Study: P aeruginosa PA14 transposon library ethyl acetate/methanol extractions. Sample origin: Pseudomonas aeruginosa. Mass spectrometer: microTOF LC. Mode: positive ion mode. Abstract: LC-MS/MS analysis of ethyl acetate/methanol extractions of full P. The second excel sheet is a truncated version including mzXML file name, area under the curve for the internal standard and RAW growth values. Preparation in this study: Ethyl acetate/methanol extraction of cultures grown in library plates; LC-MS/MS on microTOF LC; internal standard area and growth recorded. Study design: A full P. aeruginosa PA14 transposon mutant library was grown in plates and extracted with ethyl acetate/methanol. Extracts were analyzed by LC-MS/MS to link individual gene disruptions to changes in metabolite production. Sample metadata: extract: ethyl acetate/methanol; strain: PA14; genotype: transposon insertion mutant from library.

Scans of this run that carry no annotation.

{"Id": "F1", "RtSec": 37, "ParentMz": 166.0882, "peaks": [[77.039, 20], [79.055, 5], [91.053, 4], [93.070, 9], [94.070, 3], [95.050, 19], [103.055, 100], [104.057, 12], [105.045, 19], [118.069, 7], [120.082, 91], [121.086, 14]]}

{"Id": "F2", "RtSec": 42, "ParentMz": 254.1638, "peaks": [[98.063, 4], [122.097, 3], [125.071, 15], [167.119, 21], [168.119, 3], [194.132, 6], [195.113, 100], [196.114, 26], [234.949, 4]]}

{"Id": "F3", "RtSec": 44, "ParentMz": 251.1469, "peaks": [[122.055, 5], [125.072, 11], [154.078, 5], [166.059, 6], [167.119, 21], [175.986, 5], [180.915, 7], [195.111, 100], [209.132, 4], [216.956, 6], [234.950, 5], [237.139, 7]]}

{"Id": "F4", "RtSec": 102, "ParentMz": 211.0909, "peaks": [[110.073, 8], [138.024, 6], [142.048, 7], [155.159, 8], [157.987, 9], [168.068, 100], [169.072, 8], [181.079, 6], [182.084, 16], [183.092, 49], [184.102, 7], [195.051, 8], [196.063, 81], [197.062, 19]]}

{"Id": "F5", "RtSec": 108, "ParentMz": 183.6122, "peaks": [[81.049, 9], [82.048, 10], [83.063, 18], [84.065, 9], [86.098, 8], [93.045, 9], [95.054, 7], [110.073, 100], [111.076, 21], [117.052, 9], [134.076, 7], [156.079, 6], [158.084, 6], [178.149, 7]]}

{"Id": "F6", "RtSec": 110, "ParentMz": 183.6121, "peaks": [[70.061, 10], [81.045, 12], [82.054, 7], [83.061, 20], [86.097, 16], [93.044, 13], [110.071, 100], [111.076, 7], [153.114, 9], [170.100, 5], [178.123, 8]]}

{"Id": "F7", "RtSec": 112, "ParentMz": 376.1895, "peaks": [[132.098, 16], [153.100, 69], [154.102, 16], [181.089, 23], [193.135, 16], [219.121, 12], [220.141, 17], [229.154, 67], [230.096, 13], [239.136, 77], [240.137, 15], [294.177, 33], [312.192, 100], [313.188, 15]]}

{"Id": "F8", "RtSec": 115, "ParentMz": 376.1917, "peaks": [[125.073, 28], [153.101, 27], [155.089, 18], [181.093, 25], [182.095, 13], [229.156, 66], [233.125, 15], [239.136, 47], [240.138, 26], [245.095, 15], [294.173, 20], [312.190, 100], [313.179, 34], [341.151, 12]]}

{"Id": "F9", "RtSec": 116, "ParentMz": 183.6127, "peaks": [[70.068, 7], [81.046, 7], [82.048, 5], [83.061, 12], [86.097, 6], [93.046, 21], [94.056, 5], [110.072, 100], [116.068, 6], [117.943, 4], [131.973, 5], [149.087, 4], [162.099, 5]]}

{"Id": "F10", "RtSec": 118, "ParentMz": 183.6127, "peaks": [[70.065, 5], [71.069, 4], [82.048, 3], [83.061, 15], [86.097, 11], [93.046, 12], [110.071, 100], [111.074, 9], [116.075, 4], [138.128, 5], [156.070, 8], [166.059, 4]]}

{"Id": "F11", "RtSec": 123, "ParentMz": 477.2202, "peaks": [[70.067, 21], [150.055, 30], [151.064, 76], [157.097, 24], [168.061, 26], [185.098, 24], [214.053, 33], [229.154, 100], [235.070, 12], [237.121, 27], [249.093, 15], [312.194, 13], [376.184, 11], [378.125, 53]]}

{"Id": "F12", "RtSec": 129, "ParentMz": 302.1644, "peaks": [[70.069, 58], [84.043, 18], [130.055, 17], [136.076, 49], [137.068, 18], [147.076, 52], [169.128, 50], [197.128, 58], [198.124, 22], [227.104, 30], [233.126, 100], [234.129, 24], [244.130, 38], [245.130, 17]]}
